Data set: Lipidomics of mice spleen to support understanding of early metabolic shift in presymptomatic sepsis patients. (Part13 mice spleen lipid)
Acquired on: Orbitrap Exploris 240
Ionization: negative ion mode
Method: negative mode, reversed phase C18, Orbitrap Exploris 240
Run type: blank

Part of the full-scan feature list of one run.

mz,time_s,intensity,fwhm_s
694.786,7,2.3e4,7
836.778,9,2.3e4,9
219.950,9,2.2e4,5
634.762,9,2.6e4,5
712.775,10,2.2e4,5
435.875,12,2.5e4,14
684.827,13,3.2e4,9
326.843,13,2.6e4,28
582.803,15,2.7e4,18
718.776,15,2.4e4,13
306.909,17,2.6e4,25
222.899,17,2.2e4,21
476.850,17,2.1e4,9
330.751,18,2.1e4,5
394.830,19,2.1e4,20
690.777,21,2.5e4,16
722.734,22,3.3e4,7
394.891,22,2.4e4,20
307.856,22,2.4e4,12
433.871,24,2.3e4,14
279.895,24,2.1e4,17
276.896,24,3.3e4,15
762.775,25,2.3e4,13
342.887,25,2.1e4,12
238.858,26,2.4e4,20
774.745,26,2.4e4,13
202.940,26,2.2e4,9
207.919,26,2.3e4,13
440.813,27,2.7e4,11
324.943,27,2.3e4,11
524.790,28,2.3e4,5
650.791,29,2.4e4,11
622.789,30,2.8e4,7
339.916,32,5.6e4,3
265.850,32,5.4e4,4
341.913,32,5.4e4,8
344.864,32,4.9e4,5
222.842,32,4.6e4,3
220.853,32,4.5e4,3
496.103,32,4.2e4,3
240.856,32,3.6e4,5
333.895,32,2.7e4,8
503.141,32,2.6e4,16
344.884,32,2.5e4,3
281.854,32,2.3e4,3
429.877,32,2.2e4,4
247.810,33,2.9e4,6
299.919,34,3.5e4,5
531.884,34,2.6e4,5
740.846,34,5.7e4,2
530.867,34,5.6e4,5
435.894,34,5.5e4,3
916.801,34,5.3e4,3
265.951,34,5.2e4,3
634.891,34,5.1e4,3
287.002,34,4.6e4,3
240.929,34,4.3e4,3
938.791,34,4.3e4,3
228.966,34,4.2e4,3
673.832,34,3.2e4,4
371.901,34,3.2e4,7
376.904,34,3.2e4,3
370.886,34,3.0e4,5
599.871,34,2.8e4,3
506.861,34,2.5e4,4
860.784,35,5.2e4,3
468.896,35,4.8e4,3
322.904,35,4.6e4,3
724.808,35,4.3e4,3
728.812,35,4.3e4,5
390.892,35,4.1e4,5
928.773,35,3.8e4,3
439.888,35,3.7e4,4
404.882,35,3.4e4,5
430.928,35,3.2e4,4
710.822,35,3.0e4,5
393.172,35,2.9e4,6
406.880,35,2.8e4,3
465.876,35,2.7e4,3
329.085,35,2.7e4,11
642.836,35,2.4e4,3
464.878,35,2.2e4,3
458.880,36,4.1e4,3
628.874,36,3.8e4,5
842.796,36,3.7e4,5
838.787,36,3.7e4,4
387.860,36,3.4e4,7
243.947,36,2.8e4,13
395.908,36,2.7e4,10
226.987,36,2.4e4,3
302.985,36,2.3e4,5
329.901,36,5.6e4,5
326.903,36,5.5e4,7
312.982,36,4.1e4,3
436.877,36,4.1e4,5
588.839,36,4.0e4,4
452.863,36,4.0e4,6
702.810,36,3.9e4,5
261.914,36,3.8e4,5
796.798,36,3.6e4,4
258.916,36,3.6e4,10
204.018,36,3.4e4,3
770.798,36,2.7e4,4
854.767,36,2.3e4,3
204.993,36,2.1e4,7
222.985,37,5.6e4,5
592.837,37,5.5e4,5
774.809,37,4.5e4,7
384.875,37,4.3e4,6
220.986,37,4.3e4,3
300.902,37,4.3e4,9
582.819,37,4.1e4,4
560.886,37,4.1e4,5
634.824,37,3.7e4,6
248.981,37,3.6e4,3
595.834,37,3.4e4,5
718.793,37,3.4e4,4
650.807,37,3.3e4,3
297.170,37,2.3e4,3
334.897,37,2.3e4,5
594.837,37,2.2e4,5
424.911,38,5.0e4,7
492.899,38,5.0e4,4
459.859,38,3.7e4,18
327.015,38,3.4e4,4
526.849,38,3.3e4,5
566.836,38,3.3e4,8
327.921,38,2.8e4,12
319.873,38,2.8e4,7
219.950,38,2.4e4,7
654.807,38,5.2e4,9
622.857,38,4.4e4,6
498.848,38,3.5e4,10
527.847,38,2.3e4,11
690.845,38,2.3e4,6
331.924,38,2.1e4,3
329.927,39,5.3e4,3
365.904,39,4.0e4,3
405.925,39,3.6e4,3
656.808,39,3.1e4,9
712.775,39,3.0e4,5
657.805,39,2.6e4,5
588.820,40,4.5e4,70
433.006,40,4.3e4,5
289.905,40,4.0e4,4
514.833,40,3.2e4,14
301.932,40,2.3e4,3
589.818,40,4.1e4,11
768.791,40,3.2e4,11
377.929,40,2.9e4,4
479.944,42,4.1e4,5
373.045,42,3.2e4,5
311.082,42,2.9e4,3
250.980,42,2.3e4,7
449.951,43,5.2e4,5
507.026,43,4.8e4,4
439.923,43,4.3e4,3
324.757,43,3.6e4,3
227.129,43,3.2e4,5
451.949,43,2.8e4,3
313.856,44,5.4e4,57
628.807,44,2.8e4,9
391.887,44,2.3e4,10
762.774,44,2.3e4,6
391.872,44,4.9e4,4
405.011,44,4.5e4,3
548.852,44,2.7e4,5
389.891,44,2.5e4,23
718.778,44,2.5e4,7
362.934,44,2.3e4,22
396.959,45,5.6e4,3
283.191,45,5.6e4,9
327.034,45,4.7e4,3
371.041,45,4.3e4,4
433.965,45,4.1e4,3
285.207,45,2.9e4,5
557.817,45,2.4e4,10
238.756,45,2.2e4,9
425.933,46,3.6e4,4
492.832,46,3.3e4,16
259.765,46,2.4e4,7
225.008,46,2.4e4,7
535.038,46,5.2e4,6
438.098,47,5.7e4,3
220.147,47,5.4e4,3
257.176,47,5.0e4,3
381.150,47,4.9e4,3
454.017,47,4.6e4,3
430.067,47,2.6e4,3
431.184,48,5.3e4,3
413.053,48,4.5e4,3
521.830,48,3.7e4,11
553.963,48,3.5e4,4
238.871,48,3.0e4,5
297.878,48,2.8e4,10
319.762,48,2.6e4,15
304.926,48,2.5e4,13
422.035,48,2.7e4,3
298.156,48,2.5e4,20
212.786,48,2.3e4,18
311.223,49,4.2e4,5
581.044,49,4.1e4,4
258.952,49,2.8e4,12
291.200,49,2.5e4,6
310.857,50,5.5e4,40
246.965,50,5.2e4,4
212.882,50,4.1e4,6
409.930,50,3.4e4,3
299.919,50,3.2e4,3
394.891,50,2.5e4,3
513.169,50,2.4e4,9
493.111,50,2.2e4,5
249.150,50,2.1e4,4
261.914,50,2.1e4,7
453.842,51,3.5e4,43
324.882,52,3.6e4,19
258.959,52,2.1e4,6
479.029,52,5.1e4,3
470.978,52,4.2e4,3
499.952,52,3.6e4,3
616.839,52,3.0e4,33
225.001,52,2.4e4,28
438.864,52,2.2e4,31
503.862,52,2.2e4,7
497.954,53,5.6e4,3
279.895,53,5.2e4,22
768.792,53,4.7e4,11
353.200,53,4.6e4,7
497.035,53,3.9e4,3
271.192,53,3.4e4,3
718.778,53,2.9e4,9
460.949,53,2.7e4,3
622.791,53,2.4e4,9
656.807,53,2.1e4,29
522.848,53,2.1e4,5
312.857,53,4.3e4,28
344.884,53,2.2e4,13
260.932,53,2.1e4,7
487.071,55,5.2e4,7
330.877,55,2.9e4,16
397.227,55,2.5e4,5
315.852,55,2.3e4,14
463.853,55,2.7e4,3
784.764,55,2.3e4,5
628.807,55,2.2e4,7
706.758,56,3.6e4,8
609.056,56,2.1e4,3
223.028,57,4.1e4,8
587.960,57,3.1e4,4
276.896,57,2.8e4,18
285.207,57,2.4e4,3
452.844,57,5.1e4,110
560.819,57,3.5e4,17
580.802,57,2.7e4,9
210.956,57,2.1e4,3
320.849,58,2.6e4,37
638.772,58,2.5e4,8
505.138,58,2.5e4,14
440.829,59,3.6e4,44
690.778,59,2.5e4,17
774.746,59,2.3e4,6
722.795,59,2.2e4,6
590.834,59,2.8e4,5
306.919,60,2.9e4,13
454.840,60,2.1e4,8
327.921,60,2.1e4,5
648.790,62,3.7e4,41
336.931,62,2.6e4,17
394.891,62,2.3e4,28
446.845,63,4.4e4,30
352.854,63,4.1e4,7
258.952,63,4.0e4,19
267.847,63,3.4e4,10
219.950,63,3.1e4,21
321.759,63,2.1e4,21
582.803,64,3.0e4,15
438.893,64,2.7e4,17
202.073,64,2.7e4,4
314.854,64,2.6e4,13
202.940,64,2.5e4,31
212.954,64,2.4e4,41
280.825,64,2.3e4,26
297.879,64,2.1e4,7
536.966,64,5.3e4,3
326.755,64,4.0e4,13
571.054,64,3.9e4,5
284.950,64,3.7e4,32
553.049,64,3.3e4,3
582.005,64,3.1e4,5
475.071,64,3.1e4,4
306.909,64,2.9e4,123
497.910,64,2.5e4,3
260.932,64,2.5e4,11
440.909,64,2.4e4,32
307.934,64,2.2e4,8
460.857,64,2.1e4,9
507.939,65,5.2e4,3
571.973,65,4.4e4,4
246.852,65,4.2e4,7
253.960,65,3.6e4,15
509.967,65,3.5e4,3
210.943,65,2.8e4,4
277.184,65,2.8e4,35
337.205,65,2.7e4,5
762.774,65,2.6e4,33
718.778,65,2.6e4,6
496.103,65,2.5e4,29
684.826,65,2.2e4,14
252.927,66,3.6e4,26
551.799,66,2.3e4,25
561.090,66,4.2e4,3
328.881,66,3.7e4,74
208.936,67,2.6e4,15
784.765,67,2.3e4,7
408.862,67,2.1e4,27
619.787,68,3.4e4,105
519.850,68,2.7e4,17
300.004,68,2.6e4,15
225.002,69,2.2e4,16
551.051,70,4.2e4,3
635.760,70,2.1e4,14
223.886,71,2.5e4,33
389.891,71,2.3e4,18
362.934,72,3.1e4,9
446.905,72,2.4e4,17
561.090,72,3.1e4,3
212.911,72,3.0e4,10
451.863,72,2.5e4,8
495.245,72,2.4e4,14
436.817,72,2.1e4,8
636.031,73,5.1e4,5
216.780,73,4.0e4,30
622.789,73,2.2e4,10
653.084,74,3.3e4,4
201.848,74,3.4e4,25
706.759,74,3.0e4,13
223.028,74,2.7e4,10
201.941,74,2.2e4,15
329.085,75,2.1e4,5
304.902,76,2.2e4,9
285.853,76,2.1e4,16
520.832,77,5.0e4,84
450.845,77,4.5e4,48
256.822,77,2.5e4,9
323.900,79,2.5e4,5
521.991,79,2.4e4,5
508.816,80,3.6e4,43
493.112,80,3.0e4,10
438.864,80,2.4e4,6
592.777,80,2.2e4,9
576.802,81,4.6e4,8
212.946,81,4.1e4,68
518.832,82,5.4e4,61
557.817,83,3.1e4,5
248.849,84,5.2e4,17
361.889,84,4.1e4,11
563.361,84,3.9e4,3
460.875,84,3.8e4,19
328.753,84,3.2e4,44
309.174,84,2.8e4,19
622.790,84,2.6e4,36
608.987,84,5.5e4,4
231.871,84,5.2e4,28
223.029,84,4.6e4,6
627.067,84,4.0e4,3
716.776,84,3.4e4,12
212.929,84,3.1e4,9
310.905,84,2.8e4,24
301.863,84,2.7e4,3
314.854,84,2.6e4,32
336.931,84,2.4e4,26
322.846,84,2.2e4,19
621.092,85,5.5e4,3
621.957,85,5.4e4,4
645.072,85,5.3e4,3
594.014,85,4.5e4,3
771.334,85,4.0e4,4
610.984,85,3.8e4,4
619.016,85,2.8e4,3
267.848,85,2.2e4,16
318.937,85,2.2e4,6
260.932,85,2.2e4,17
495.109,85,2.1e4,14
203.978,86,5.2e4,103
680.414,86,3.5e4,6
273.918,86,2.1e4,15
214.783,86,3.9e4,23
718.778,86,2.9e4,20
306.919,87,2.5e4,33
258.959,87,2.3e4,61
238.871,88,2.4e4,15
276.896,88,2.1e4,23
211.949,88,4.8e4,14
650.790,88,3.4e4,34
300.902,88,2.3e4,24
304.926,88,2.3e4,18
280.905,90,2.1e4,5
548.852,90,2.4e4,62
507.801,90,2.2e4,12
762.772,90,2.1e4,6
